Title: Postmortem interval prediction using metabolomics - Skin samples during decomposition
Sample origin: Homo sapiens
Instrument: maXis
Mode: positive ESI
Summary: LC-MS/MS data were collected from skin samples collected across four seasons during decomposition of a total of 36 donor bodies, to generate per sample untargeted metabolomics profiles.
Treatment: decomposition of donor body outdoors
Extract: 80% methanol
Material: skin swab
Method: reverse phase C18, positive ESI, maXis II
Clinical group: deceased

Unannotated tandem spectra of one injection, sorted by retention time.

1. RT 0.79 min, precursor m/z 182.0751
mz & Intensity \\
182.0764 & 100 \\
159.9665 & 46 \\
165.0962 & 26 \\
97.0650 & 15 \\
122.0667 & 14 \\
112.0756 & 13 \\
124.0404 & 12 \\
118.9207 & 11 \\
95.9656 & 11 \\
97.9655 & 11 \\
163.0181 & 11 \\
131.9668 & 11 \\
164.0765 & 10 \\
116.9154 & 10 \\

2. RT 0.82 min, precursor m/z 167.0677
mz & Intensity \\
167.0675 & 100 \\
105.0352 & 31 \\
97.0117 & 10 \\
143.1048 & 9 \\
91.0588 & 8 \\
126.0852 & 7 \\
142.0797 & 7 \\
131.0736 & 7 \\
159.0559 & 7 \\
125.0618 & 6 \\
149.0636 & 6 \\
162.9998 & 5 \\
112.0755 & 5 \\
107.0020 & 4 \\

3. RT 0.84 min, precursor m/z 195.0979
mz & Intensity \\
195.0949 & 100 \\
132.9954 & 10 \\
133.0825 & 8 \\
190.9379 & 8 \\
153.0479 & 8 \\
149.0575 & 7 \\
177.1129 & 6 \\
89.0551 & 6 \\
148.9700 & 5 \\
153.8447 & 3 \\

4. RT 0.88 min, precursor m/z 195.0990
mz & Intensity \\
195.0985 & 100 \\
169.0390 & 10 \\
133.0851 & 9 \\
153.0591 & 8 \\
179.1030 & 6 \\
167.0303 & 6 \\
151.0854 & 6 \\
177.1069 & 6 \\
117.0920 & 6 \\
176.0624 & 5 \\
89.0580 & 5 \\
99.0045 & 5 \\

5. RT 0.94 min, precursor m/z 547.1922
mz & Intensity \\
337.1008 & 100 \\
338.1069 & 27 \\
233.0772 & 11 \\
338.0699 & 4 \\
339.1154 & 4 \\
331.1407 & 3 \\
365.1181 & 3 \\
393.0742 & 3 \\
231.2223 & 2 \\
261.0735 & 2 \\
273.0657 & 2 \\
377.0702 & 2 \\
202.0631 & 2 \\
260.0618 & 2 \\

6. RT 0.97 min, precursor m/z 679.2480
mz & Intensity \\
365.1321 & 100 \\
337.1009 & 58 \\
366.1347 & 24 \\
338.0959 & 13 \\
338.1131 & 11 \\
339.0822 & 3 \\
364.9825 & 3 \\
365.0132 & 3 \\
247.0235 & 3 \\
177.0246 & 3 \\
337.3187 & 3 \\
535.0446 & 2 \\
163.0730 & 2 \\
367.1371 & 2 \\

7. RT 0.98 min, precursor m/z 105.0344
mz & Intensity \\
105.0359 & 100 \\
105.0737 & 20 \\

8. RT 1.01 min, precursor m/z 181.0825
mz & Intensity \\
181.0831 & 100 \\
99.0511 & 11 \\
105.0365 & 10 \\
163.0764 & 10 \\
95.0819 & 8 \\
137.1339 & 7 \\
159.9673 & 7 \\
98.0042 & 7 \\
164.1058 & 6 \\
84.0492 & 6 \\

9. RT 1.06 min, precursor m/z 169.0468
mz & Intensity \\
169.0450 & 100 \\
141.0429 & 15 \\
153.0547 & 15 \\
127.0550 & 13 \\
159.0320 & 11 \\
84.9571 & 10 \\
109.0621 & 9 \\
105.0217 & 9 \\
125.0947 & 9 \\
138.0042 & 8 \\
135.0671 & 8 \\
131.9726 & 7 \\

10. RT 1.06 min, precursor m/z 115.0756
mz & Intensity \\
115.0742 & 100 \\
115.1101 & 15 \\

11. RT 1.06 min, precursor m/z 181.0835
mz & Intensity \\
181.0830 & 100 \\
163.1368 & 30 \\
125.0589 & 26 \\
164.0538 & 26 \\
134.0998 & 26 \\
117.0726 & 21 \\
151.0795 & 21 \\
105.0328 & 20 \\
134.0073 & 16 \\
141.9598 & 11 \\

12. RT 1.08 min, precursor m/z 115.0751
mz & Intensity \\
115.0780 & 100 \\
97.0548 & 36 \\
76.0060 & 7 \\

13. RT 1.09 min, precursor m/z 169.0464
mz & Intensity \\
169.0471 & 100 \\
125.0638 & 20 \\
151.1110 & 20 \\
107.0392 & 17 \\
141.0538 & 14 \\
151.0531 & 13 \\
141.0933 & 11 \\

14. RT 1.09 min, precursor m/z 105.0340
mz & Intensity \\
105.0341 & 100 \\
105.0716 & 21 \\

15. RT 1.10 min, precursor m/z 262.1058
mz & Intensity \\
190.1427 & 100 \\
221.1323 & 86 \\
171.0857 & 81 \\
175.0926 & 81 \\
199.0257 & 75 \\
229.0426 & 72 \\
227.0533 & 67 \\
189.1126 & 66 \\
178.9635 & 65 \\
172.1349 & 62 \\
202.1949 & 55 \\
220.0159 & 55 \\
234.0383 & 55 \\
183.1097 & 54 \\

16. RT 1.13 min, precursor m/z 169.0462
mz & Intensity \\
125.0616 & 100 \\
138.9948 & 56 \\
101.0490 & 41 \\
100.0418 & 39 \\
123.0761 & 39 \\
110.0622 & 38 \\
127.0076 & 37 \\

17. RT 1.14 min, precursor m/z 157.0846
mz & Intensity \\
93.0722 & 100 \\
139.0465 & 64 \\
99.0772 & 57 \\
139.0745 & 56 \\
140.0913 & 52 \\
111.0825 & 43 \\

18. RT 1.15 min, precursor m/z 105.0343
mz & Intensity \\
105.0301 & 100 \\
105.0673 & 17 \\

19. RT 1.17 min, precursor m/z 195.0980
mz & Intensity \\
195.0980 & 100 \\
163.0389 & 12 \\

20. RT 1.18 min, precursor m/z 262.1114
mz & Intensity \\
262.1126 & 100 \\
218.0825 & 19 \\
245.0323 & 17 \\
204.1378 & 16 \\
136.0844 & 14 \\
192.0295 & 14 \\
244.1883 & 14 \\
246.1821 & 14 \\
103.0763 & 13 \\
183.0695 & 12 \\
201.9830 & 12 \\
187.1552 & 7 \\
155.1396 & 6 \\
243.1177 & 5 \\

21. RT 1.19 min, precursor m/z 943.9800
mz & Intensity \\
943.9894 & 100 \\
399.0844 & 16 \\
442.9990 & 16 \\
451.0758 & 12 \\
339.9424 & 12 \\
723.1821 & 12 \\
247.0622 & 10 \\
389.9779 & 8 \\
538.9809 & 8 \\
766.8572 & 8 \\
551.0074 & 7 \\
615.1072 & 7 \\
721.0342 & 5 \\
755.0123 & 5 \\

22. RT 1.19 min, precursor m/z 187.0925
mz & Intensity \\
169.0849 & 100 \\
145.1382 & 67 \\
152.0600 & 65 \\
171.1091 & 56 \\
169.1343 & 53 \\
109.0706 & 50 \\
99.0481 & 46 \\
168.0875 & 43 \\
125.0630 & 42 \\
140.0750 & 36 \\
128.1096 & 29 \\
145.1023 & 10 \\

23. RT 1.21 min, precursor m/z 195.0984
mz & Intensity \\
133.0825 & 100 \\
105.0357 & 86 \\
155.9104 & 82 \\
165.0319 & 73 \\

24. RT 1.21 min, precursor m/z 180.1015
mz & Intensity \\
105.0681 & 100 \\
180.0990 & 84 \\
155.0144 & 7 \\
134.0910 & 5 \\
157.9730 & 3 \\
105.0407 & 2 \\

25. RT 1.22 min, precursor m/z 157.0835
mz & Intensity \\
157.0842 & 100 \\
99.0389 & 10 \\
111.0879 & 10 \\
144.0567 & 9 \\
106.9795 & 7 \\
110.0920 & 7 \\

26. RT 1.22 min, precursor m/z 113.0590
mz & Intensity \\
113.0567 & 100 \\
113.0189 & 25 \\

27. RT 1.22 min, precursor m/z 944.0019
mz & Intensity \\
944.0002 & 100 \\
337.1085 & 9 \\
432.8726 & 8 \\
655.9977 & 8 \\
362.4188 & 7 \\
239.9547 & 7 \\
710.0225 & 6 \\
366.1135 & 6 \\
802.1472 & 6 \\
797.2908 & 5 \\
901.1734 & 4 \\
902.0134 & 4 \\
501.9749 & 3 \\
684.0310 & 3 \\

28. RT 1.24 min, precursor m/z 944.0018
mz & Intensity \\
943.9899 & 100 \\
404.4120 & 17 \\
806.0100 & 15 \\
488.9585 & 13 \\
211.0862 & 10 \\
318.9613 & 9 \\
332.9204 & 9 \\
300.8401 & 8 \\
480.4859 & 8 \\
786.7565 & 8 \\
563.9757 & 8 \\
395.1537 & 7 \\
605.1661 & 7 \\
637.9685 & 7 \\

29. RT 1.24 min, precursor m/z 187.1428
mz & Intensity \\
111.0661 & 100 \\
145.1314 & 84 \\
142.0437 & 75 \\
128.1075 & 74 \\
139.0412 & 67 \\
125.0565 & 64 \\
128.0864 & 54 \\
126.0447 & 48 \\
126.0886 & 28 \\

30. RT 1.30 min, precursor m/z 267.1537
mz & Intensity \\
267.1517 & 100 \\
196.0666 & 27 \\
241.9870 & 22 \\
249.0591 & 20 \\
222.1164 & 19 \\
225.0992 & 19 \\
177.0582 & 16 \\
169.0794 & 15 \\
243.0559 & 15 \\
249.1519 & 15 \\
256.0529 & 13 \\
264.0710 & 13 \\
265.1440 & 13 \\
109.1014 & 12 \\

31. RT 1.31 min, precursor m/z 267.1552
mz & Intensity \\
267.1542 & 100 \\
180.0840 & 23 \\
97.0612 & 22 \\
209.0786 & 18 \\
141.0797 & 17 \\
265.1278 & 16 \\
193.0934 & 15 \\
243.0521 & 15 \\
244.9967 & 13 \\
183.0790 & 12 \\
209.1178 & 12 \\
211.9842 & 12 \\
263.0288 & 11 \\
250.0910 & 11 \\

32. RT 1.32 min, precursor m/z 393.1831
mz & Intensity \\
233.0755 & 100 \\
234.0804 & 38 \\
183.0878 & 21 \\
209.1261 & 15 \\
231.0609 & 14 \\
258.9414 & 12 \\
235.0577 & 11 \\
167.0277 & 11 \\
188.0635 & 11 \\
365.2006 & 10 \\
231.1643 & 9 \\
366.9538 & 9 \\
389.0912 & 9 \\
209.1073 & 9 \\

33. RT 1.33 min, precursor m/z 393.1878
mz & Intensity \\
233.0766 & 100 \\
113.1355 & 14 \\
233.0409 & 13 \\
183.0973 & 11 \\
223.0876 & 11 \\
347.1439 & 10 \\
149.0184 & 9 \\
347.1909 & 9 \\
303.0855 & 8 \\
253.1146 & 8 \\
234.0925 & 8 \\
235.0536 & 8 \\
355.1270 & 8 \\
222.0758 & 7 \\

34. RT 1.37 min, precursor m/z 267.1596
mz & Intensity \\
267.1570 & 100 \\
251.1913 & 16 \\
105.0712 & 13 \\
265.1190 & 12 \\
95.0916 & 11 \\
248.0692 & 10 \\
97.0558 & 10 \\
253.0619 & 9 \\
265.2504 & 8 \\
250.1498 & 7 \\
206.0979 & 6 \\

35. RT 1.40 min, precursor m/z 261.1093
mz & Intensity \\
261.1087 & 100 \\
225.0804 & 6 \\
210.9980 & 6 \\
200.1197 & 5 \\
224.1562 & 5 \\
242.1704 & 3 \\
146.1206 & 2 \\

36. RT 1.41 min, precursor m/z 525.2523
mz & Intensity \\
365.1304 & 100 \\
337.1013 & 28 \\
366.1298 & 19 \\
366.1026 & 15 \\
365.0557 & 13 \\
172.9620 & 10 \\
183.0848 & 8 \\
211.0591 & 8 \\
332.0033 & 8 \\
511.1135 & 7 \\
369.1367 & 7 \\
213.0539 & 7 \\
209.1286 & 6 \\
481.2850 & 6 \\

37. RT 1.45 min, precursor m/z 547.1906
mz & Intensity \\
337.1040 & 100 \\
338.1102 & 21 \\
233.0678 & 16 \\
337.0340 & 4 \\
234.0770 & 3 \\
261.0974 & 3 \\
339.1172 & 2 \\
365.1235 & 2 \\

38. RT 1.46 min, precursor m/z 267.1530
mz & Intensity \\
267.1554 & 100 \\
159.0526 & 19 \\
130.0538 & 18 \\
128.9899 & 17 \\
212.0202 & 16 \\
233.0422 & 15 \\
207.0386 & 15 \\
231.0478 & 14 \\
129.0824 & 13 \\
155.1034 & 13 \\
127.1102 & 13 \\
215.0092 & 13 \\
253.1876 & 12 \\
96.0906 & 11 \\

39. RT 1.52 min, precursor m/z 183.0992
mz & Intensity \\
183.1003 & 100 \\
159.9734 & 15 \\

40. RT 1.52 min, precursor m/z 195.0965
mz & Intensity \\
195.0977 & 100 \\
136.0759 & 15 \\
177.1633 & 14 \\

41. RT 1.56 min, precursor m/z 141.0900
mz & Intensity \\
97.0634 & 100 \\
113.1019 & 28 \\
95.0732 & 25 \\
98.9785 & 6 \\

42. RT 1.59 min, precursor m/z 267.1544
mz & Intensity \\
267.1507 & 100 \\
105.0322 & 30 \\
111.1145 & 28 \\
245.0402 & 28 \\
249.1470 & 27 \\
215.0276 & 20 \\
209.0761 & 18 \\
248.1173 & 17 \\
166.0767 & 13 \\
233.0722 & 13 \\
247.0530 & 12 \\

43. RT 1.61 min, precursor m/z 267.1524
mz & Intensity \\
105.0510 & 100 \\
228.0264 & 78 \\
167.1051 & 74 \\
244.9854 & 74 \\
236.0526 & 72 \\
125.0847 & 64 \\
223.1816 & 58 \\
251.2065 & 58 \\
199.0869 & 57 \\
265.2634 & 54 \\
223.0275 & 47 \\
246.0360 & 47 \\
156.0350 & 15 \\

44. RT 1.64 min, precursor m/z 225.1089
mz & Intensity \\
225.1075 & 100 \\
208.1378 & 23 \\
167.0803 & 22 \\
207.1394 & 21 \\
212.9682 & 21 \\
215.1959 & 21 \\
127.9564 & 19 \\
95.0591 & 18 \\
127.0711 & 16 \\
209.0782 & 14 \\

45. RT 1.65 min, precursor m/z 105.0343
mz & Intensity \\
105.0352 & 100 \\
105.0203 & 67 \\

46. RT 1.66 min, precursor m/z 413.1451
mz & Intensity \\
413.1472 & 100 \\
251.0865 & 34 \\
250.0870 & 27 \\
255.1020 & 27 \\
185.0058 & 25 \\
229.0363 & 21 \\
387.0027 & 21 \\
261.0866 & 20 \\
384.1790 & 19 \\
219.0137 & 19 \\
149.0646 & 17 \\
183.0805 & 17 \\
257.0443 & 16 \\
261.0340 & 16 \\

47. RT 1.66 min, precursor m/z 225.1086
mz & Intensity \\
225.1090 & 100 \\
96.0400 & 32 \\
119.0847 & 28 \\
98.9831 & 22 \\
105.0270 & 21 \\
165.1274 & 19 \\
143.1095 & 16 \\
157.0505 & 14 \\

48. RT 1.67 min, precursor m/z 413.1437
mz & Intensity \\
413.1382 & 100 \\
301.0066 & 12 \\
261.1046 & 12 \\
411.1788 & 10 \\
270.9843 & 10 \\
189.0875 & 10 \\
242.1158 & 9 \\
106.0360 & 8 \\
243.0708 & 7 \\
244.0688 & 7 \\
286.0205 & 7 \\
149.0503 & 7 \\
253.0791 & 7 \\
267.0053 & 7 \\

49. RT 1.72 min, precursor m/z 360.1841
mz & Intensity \\
163.0754 & 100 \\
199.0603 & 39 \\
233.0858 & 30 \\
183.1027 & 18 \\
105.0321 & 16 \\
200.0475 & 15 \\
108.0471 & 13 \\
164.0817 & 13 \\
140.0502 & 13 \\
343.1706 & 12 \\
141.0523 & 12 \\
197.0634 & 11 \\
269.0455 & 11 \\
233.0564 & 11 \\

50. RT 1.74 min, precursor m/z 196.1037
mz & Intensity \\
196.1020 & 100 \\
178.1237 & 97 \\
179.0575 & 61 \\
160.9885 & 57 \\
137.0200 & 54 \\
179.1139 & 50 \\
105.0701 & 37 \\
109.1054 & 32 \\
169.1165 & 25 \\

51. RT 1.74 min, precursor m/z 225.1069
mz & Intensity \\
225.1060 & 100 \\
105.0357 & 35 \\
179.1187 & 27 \\
205.0334 & 27 \\
145.0631 & 26 \\
181.0990 & 21 \\
147.1168 & 20 \\
207.1427 & 16 \\
196.1378 & 15 \\
165.1214 & 15 \\
207.0832 & 15 \\
160.9886 & 14 \\
201.0324 & 14 \\
209.2056 & 11 \\

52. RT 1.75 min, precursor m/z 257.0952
mz & Intensity \\
239.1497 & 100 \\
257.0963 & 51 \\
163.0758 & 45 \\
240.1507 & 27 \\
239.1134 & 23 \\
181.1632 & 22 \\
86.0976 & 14 \\
210.1220 & 13 \\
133.0722 & 13 \\
200.1749 & 13 \\
163.0356 & 12 \\
206.0337 & 12 \\
193.0641 & 11 \\
111.0828 & 11 \\

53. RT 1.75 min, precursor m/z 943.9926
mz & Intensity \\
944.0009 & 100 \\
384.9998 & 15 \\
576.8976 & 14 \\
286.0664 & 13 \\
259.0858 & 12 \\
433.1500 & 12 \\
455.9938 & 11 \\
439.0199 & 10 \\
550.1754 & 9 \\
568.8409 & 9 \\
940.5560 & 9 \\
436.9461 & 9 \\
434.0335 & 8 \\
439.0515 & 8 \\

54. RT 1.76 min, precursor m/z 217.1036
mz & Intensity \\
200.1250 & 100 \\
153.0946 & 93 \\
207.0627 & 85 \\
181.0768 & 76 \\
140.0634 & 70 \\
215.0182 & 61 \\
157.0365 & 57 \\
162.0441 & 57 \\
194.9925 & 56 \\
154.1178 & 53 \\
172.0889 & 46 \\
182.0696 & 46 \\
199.0836 & 43 \\
128.0677 & 39 \\

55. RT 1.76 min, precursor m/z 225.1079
mz & Intensity \\
207.0669 & 100 \\
177.1304 & 82 \\
199.1684 & 79 \\
163.1329 & 58 \\
132.9774 & 56 \\
196.0259 & 53 \\
141.9603 & 50 \\
157.0823 & 47 \\
167.0742 & 47 \\
207.1210 & 37 \\
181.1234 & 31 \\
194.0751 & 28 \\
105.0358 & 24 \\

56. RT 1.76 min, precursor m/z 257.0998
mz & Intensity \\
239.1482 & 100 \\
257.0972 & 98 \\
238.2138 & 26 \\
136.1203 & 19 \\
231.1581 & 19 \\
179.1310 & 19 \\
145.1194 & 18 \\
201.0324 & 17 \\
192.0968 & 16 \\
210.1142 & 16 \\
239.0840 & 16 \\
177.0912 & 16 \\
97.1043 & 15 \\
231.0539 & 15 \\

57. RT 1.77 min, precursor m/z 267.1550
mz & Intensity \\
267.1580 & 100 \\
263.0098 & 23 \\
133.0743 & 20 \\
245.9713 & 20 \\
244.9992 & 17 \\
209.0966 & 16 \\
243.0444 & 15 \\
192.0928 & 13 \\
250.0813 & 13 \\
200.0011 & 13 \\
265.1045 & 11 \\
246.0300 & 10 \\
262.0218 & 9 \\
245.0766 & 7 \\

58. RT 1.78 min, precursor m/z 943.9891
mz & Intensity \\
943.9929 & 100 \\
377.0544 & 16 \\
496.1563 & 15 \\
454.9427 & 14 \\
527.0312 & 14 \\
325.1937 & 14 \\
565.9560 & 10 \\
799.0250 & 10 \\
338.1158 & 10 \\
380.1248 & 10 \\
903.0385 & 9 \\
275.0707 & 9 \\
480.0986 & 9 \\
491.0934 & 9 \\

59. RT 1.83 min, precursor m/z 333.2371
mz & Intensity \\
149.0599 & 100 \\
150.0661 & 16 \\
316.2201 & 15 \\
316.1956 & 15 \\
256.1865 & 12 \\
234.1313 & 11 \\
184.1364 & 11 \\
252.1871 & 8 \\
262.1498 & 8 \\
135.0600 & 8 \\
286.0183 & 8 \\
215.0644 & 8 \\
150.0273 & 7 \\
148.9755 & 7 \\

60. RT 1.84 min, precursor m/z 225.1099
mz & Intensity \\
225.1095 & 100 \\
160.0731 & 11 \\
178.0733 & 6 \\
147.9700 & 3 \\
167.0600 & 3 \\

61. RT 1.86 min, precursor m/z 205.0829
mz & Intensity \\
105.0324 & 100 \\
186.0548 & 94 \\
141.0860 & 79 \\
147.0389 & 70 \\
169.1371 & 44 \\

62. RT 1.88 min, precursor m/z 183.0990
mz & Intensity \\
183.0971 & 100 \\
165.0936 & 38 \\
123.0843 & 15 \\
125.0638 & 13 \\
133.0164 & 11 \\
100.0513 & 11 \\
130.9705 & 10 \\
124.0826 & 9 \\
177.9727 & 9 \\
119.0846 & 8 \\
123.0402 & 8 \\
159.9703 & 8 \\
167.0298 & 7 \\
165.0647 & 7 \\

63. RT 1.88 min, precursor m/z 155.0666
mz & Intensity \\
155.0706 & 100 \\
109.1009 & 40 \\
112.1153 & 12 \\
111.0421 & 10 \\
99.0415 & 10 \\
98.0506 & 10 \\
113.0965 & 9 \\
139.1099 & 8 \\
110.1038 & 8 \\
97.0482 & 6 \\
127.0321 & 6 \\

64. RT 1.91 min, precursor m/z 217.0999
mz & Intensity \\
217.0971 & 100 \\
144.0800 & 98 \\
183.0998 & 83 \\
170.1145 & 32 \\
165.0492 & 29 \\
135.0798 & 28 \\
157.0781 & 24 \\
133.0945 & 23 \\
121.0675 & 19 \\
158.1131 & 17 \\
215.0251 & 17 \\
181.0889 & 15 \\
197.0085 & 14 \\
153.0907 & 13 \\

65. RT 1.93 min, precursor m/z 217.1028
mz & Intensity \\
183.1002 & 100 \\
201.1102 & 19 \\
144.0793 & 18 \\
105.0219 & 17 \\
200.0699 & 17 \\
200.1708 & 17 \\
105.0388 & 14 \\
183.0434 & 12 \\
188.0388 & 12 \\
145.0805 & 11 \\
159.1631 & 11 \\
106.0370 & 9 \\
163.0685 & 9 \\
176.0640 & 9 \\

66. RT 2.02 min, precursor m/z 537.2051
mz & Intensity \\
337.1012 & 100 \\
338.1038 & 22 \\
303.0887 & 12 \\
337.0434 & 10 \\
435.1207 & 9 \\
225.1129 & 6 \\
339.1140 & 5 \\
304.0968 & 5 \\
351.2118 & 4 \\
358.2415 & 4 \\
137.0998 & 4 \\
325.2079 & 4 \\
339.0292 & 4 \\
190.0849 & 3 \\

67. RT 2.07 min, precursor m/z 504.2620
mz & Intensity \\
190.1386 & 100 \\
359.0956 & 53 \\
172.1324 & 36 \\
187.1817 & 34 \\
235.0412 & 32 \\
343.0930 & 32 \\
337.1029 & 31 \\
112.1029 & 28 \\
154.1203 & 28 \\
217.0286 & 23 \\
170.1517 & 19 \\
315.0937 & 18 \\
173.1282 & 18 \\
357.0904 & 18 \\

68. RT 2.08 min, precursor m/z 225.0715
mz & Intensity \\
225.0739 & 100 \\
199.0161 & 7 \\
208.0663 & 7 \\
120.0837 & 6 \\
137.0977 & 6 \\
151.0752 & 6 \\
207.0971 & 6 \\
93.0730 & 6 \\
140.1024 & 6 \\
190.1185 & 5 \\
207.0619 & 5 \\
169.0960 & 5 \\
215.0604 & 5 \\
179.0718 & 5 \\

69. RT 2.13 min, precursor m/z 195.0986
mz & Intensity \\
195.0963 & 100 \\
177.0877 & 19 \\
151.0846 & 8 \\
123.0798 & 8 \\
138.0622 & 8 \\
178.0752 & 7 \\
172.9760 & 7 \\

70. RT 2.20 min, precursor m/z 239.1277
mz & Intensity \\
163.0726 & 100 \\
164.0817 & 57 \\
141.0531 & 35 \\
123.0476 & 33 \\
163.0174 & 33 \\
223.0531 & 32 \\
85.0968 & 30 \\
105.0363 & 28 \\
145.0793 & 27 \\
117.0701 & 26 \\
205.1261 & 26 \\
200.0251 & 25 \\
181.0777 & 24 \\
111.0829 & 24 \\

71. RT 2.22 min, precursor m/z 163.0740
mz & Intensity \\
163.0734 & 100 \\
105.0320 & 14 \\
153.0971 & 9 \\
161.0422 & 9 \\
107.0789 & 7 \\
146.0488 & 6 \\

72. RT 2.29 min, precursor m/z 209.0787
mz & Intensity \\
149.0565 & 100 \\
105.0327 & 89 \\
209.0781 & 80 \\
125.0889 & 25 \\
169.1204 & 23 \\
99.8829 & 20 \\
190.1162 & 20 \\
167.0742 & 20 \\
201.1427 & 19 \\
137.0436 & 18 \\
135.0855 & 18 \\
179.0361 & 17 \\
193.0931 & 17 \\
178.0698 & 15 \\

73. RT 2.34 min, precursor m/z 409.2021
mz & Intensity \\
409.2023 & 100 \\
391.1826 & 31 \\
206.1382 & 12 \\
407.2019 & 7 \\
199.0954 & 7 \\
251.1266 & 6 \\
233.0711 & 6 \\
190.1493 & 6 \\
195.1030 & 6 \\
155.0239 & 5 \\
392.1637 & 5 \\
171.1154 & 5 \\
206.7976 & 5 \\
271.2031 & 5 \\

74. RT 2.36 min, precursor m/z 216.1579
mz & Intensity \\
216.1551 & 100 \\
102.0545 & 70 \\
170.1562 & 30 \\
181.0856 & 14 \\
212.1344 & 11 \\
197.0755 & 9 \\
200.1418 & 8 \\
170.0870 & 8 \\
139.0750 & 8 \\
93.0658 & 8 \\
179.0135 & 8 \\
97.0288 & 7 \\
171.1565 & 7 \\
203.1340 & 7 \\

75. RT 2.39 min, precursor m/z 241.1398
mz & Intensity \\
241.1402 & 100 \\
126.0559 & 7 \\
164.0743 & 6 \\
111.0085 & 4 \\
99.0395 & 4 \\
201.1877 & 4 \\
233.0553 & 4 \\
211.1336 & 4 \\
223.1362 & 4 \\
85.0282 & 4 \\
127.0590 & 3 \\
153.0789 & 3 \\
179.1101 & 3 \\
205.0803 & 3 \\

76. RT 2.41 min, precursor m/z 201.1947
mz & Intensity \\
201.1915 & 100 \\
183.0998 & 26 \\
184.1602 & 22 \\
181.0048 & 19 \\
103.1224 & 17 \\
155.1088 & 17 \\
136.0719 & 16 \\
164.1522 & 16 \\
185.0858 & 16 \\
182.0827 & 15 \\
128.1037 & 15 \\
99.0733 & 12 \\
137.0932 & 12 \\
175.0727 & 11 \\

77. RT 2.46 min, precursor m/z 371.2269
mz & Intensity \\
177.1071 & 100 \\
133.0806 & 95 \\
221.1423 & 88 \\
283.1779 & 80 \\
327.1984 & 47 \\
369.1646 & 41 \\
178.1173 & 39 \\
369.2331 & 32 \\
147.0481 & 31 \\
133.0414 & 30 \\
251.0672 & 30 \\
161.0896 & 29 \\
209.0245 & 29 \\
336.1842 & 28 \\

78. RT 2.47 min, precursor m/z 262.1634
mz & Intensity \\
262.1619 & 100 \\
142.1245 & 18 \\
218.1369 & 10 \\
226.1384 & 8 \\
243.1125 & 8 \\
125.0660 & 7 \\
225.1082 & 7 \\
207.1043 & 7 \\
136.0613 & 7 \\
180.0755 & 7 \\
133.0936 & 6 \\
245.0993 & 6 \\
144.9619 & 6 \\
208.0840 & 6 \\

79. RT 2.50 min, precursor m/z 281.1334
mz & Intensity \\
281.1339 & 100 \\
265.1451 & 16 \\
95.0532 & 6 \\
263.1275 & 5 \\
247.0757 & 5 \\
177.0109 & 4 \\
95.0910 & 4 \\
223.1247 & 4 \\
107.0851 & 4 \\
185.1661 & 3 \\
167.1403 & 3 \\
105.0345 & 3 \\
265.0784 & 3 \\
152.1503 & 3 \\

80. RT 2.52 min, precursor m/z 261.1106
mz & Intensity \\
243.1265 & 100 \\
259.1994 & 91 \\
244.1451 & 70 \\
214.1975 & 69 \\
242.1731 & 67 \\
225.0771 & 51 \\
225.1149 & 50 \\
207.0717 & 42 \\
152.9989 & 39 \\
170.0959 & 38 \\
157.0960 & 36 \\
207.1068 & 36 \\
109.0352 & 35 \\
113.0601 & 35 \\

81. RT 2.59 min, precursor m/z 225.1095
mz & Intensity \\
225.1088 & 100 \\
207.1394 & 19 \\
107.0888 & 13 \\
207.1020 & 10 \\
139.0360 & 10 \\
121.0583 & 9 \\
91.0571 & 9 \\
111.0671 & 9 \\
161.0986 & 8 \\
217.0867 & 8 \\
105.0320 & 8 \\
189.1322 & 8 \\
164.0674 & 7 \\
172.9543 & 7 \\

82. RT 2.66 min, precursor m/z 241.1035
mz & Intensity \\
241.1021 & 100 \\
128.0709 & 10 \\
205.1213 & 8 \\
223.1316 & 8 \\
141.0893 & 8 \\
205.0714 & 8 \\
99.0375 & 6 \\
187.7791 & 6 \\
223.0808 & 6 \\
182.1007 & 5 \\
187.0644 & 5 \\
164.0573 & 5 \\
163.0693 & 5 \\
122.0573 & 5 \\

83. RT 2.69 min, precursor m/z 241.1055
mz & Intensity \\
205.1215 & 100 \\
95.0498 & 92 \\
164.0755 & 87 \\
195.0983 & 62 \\
181.0487 & 62 \\
222.0551 & 60 \\
203.0497 & 56 \\
165.0842 & 54 \\
182.0731 & 53 \\
223.1265 & 53 \\
196.1048 & 52 \\
239.1224 & 48 \\
103.0272 & 48 \\
109.1052 & 48 \\

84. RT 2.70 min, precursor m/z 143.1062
mz & Intensity \\
125.0949 & 100 \\
143.1044 & 51 \\
97.1033 & 42 \\
126.0985 & 13 \\
83.0865 & 6 \\
107.0836 & 5 \\
79.0535 & 2 \\

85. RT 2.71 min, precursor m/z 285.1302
mz & Intensity \\
285.1303 & 100 \\
283.1440 & 26 \\
266.1423 & 18 \\
265.1380 & 14 \\
245.0673 & 12 \\
163.0758 & 12 \\
183.0755 & 11 \\
267.0841 & 10 \\
233.1270 & 10 \\
217.0076 & 10 \\
244.1974 & 10 \\
154.1363 & 8 \\
249.0586 & 8 \\
121.0327 & 8 \\

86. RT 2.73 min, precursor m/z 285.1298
mz & Intensity \\
285.1328 & 100 \\
283.1527 & 13 \\
251.1788 & 9 \\
265.2437 & 8 \\
270.1631 & 5 \\
249.1134 & 5 \\
251.0876 & 5 \\
252.1416 & 5 \\
267.1089 & 4 \\
243.2118 & 4 \\
125.0869 & 4 \\
190.0971 & 4 \\
269.1918 & 4 \\
233.0713 & 4 \\

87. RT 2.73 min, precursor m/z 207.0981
mz & Intensity \\
207.0972 & 100 \\
153.0626 & 35 \\
163.0596 & 30 \\
120.0818 & 30 \\
189.1307 & 28 \\
149.1017 & 28 \\
163.0773 & 25 \\
160.1186 & 24 \\
163.0411 & 24 \\
191.1443 & 24 \\
190.0738 & 23 \\
115.0122 & 20 \\
121.0435 & 20 \\
189.0748 & 19 \\

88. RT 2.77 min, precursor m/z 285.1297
mz & Intensity \\
285.1302 & 100 \\
283.1473 & 9 \\
283.1205 & 6 \\
267.1182 & 6 \\
190.0991 & 4 \\
189.1120 & 4 \\
194.0938 & 4 \\
211.2084 & 4 \\
141.0570 & 3 \\
233.0634 & 3 \\
202.0551 & 3 \\
267.1639 & 3 \\
252.0999 & 3 \\
269.1901 & 3 \\

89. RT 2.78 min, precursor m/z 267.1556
mz & Intensity \\
267.1558 & 100 \\
249.1153 & 12 \\
251.1743 & 7 \\
179.1437 & 5 \\
220.1100 & 5 \\
251.1399 & 5 \\
265.1481 & 4 \\
184.1341 & 4 \\
265.0563 & 4 \\
265.1329 & 3 \\
81.0678 & 3 \\
166.0815 & 3 \\
249.2447 & 3 \\
265.0885 & 3 \\

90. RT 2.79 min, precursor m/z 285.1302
mz & Intensity \\
285.1302 & 100 \\
283.1498 & 13 \\
267.1476 & 4 \\
267.1685 & 4 \\
239.1986 & 4 \\
263.0738 & 4 \\
265.2365 & 4 \\
238.1639 & 4 \\
172.0699 & 4 \\
223.1823 & 4 \\
195.0930 & 3 \\
209.1826 & 3 \\
158.1339 & 3 \\
128.1528 & 3 \\

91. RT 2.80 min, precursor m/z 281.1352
mz & Intensity \\
281.1334 & 100 \\
245.1296 & 8 \\
207.1010 & 5 \\
261.1017 & 5 \\
139.0354 & 5 \\
264.1600 & 5 \\
265.1404 & 5 \\
227.1231 & 4 \\
247.1933 & 4 \\
225.0941 & 4 \\
98.0674 & 3 \\
181.1007 & 3 \\
169.1096 & 3 \\
246.1421 & 3 \\
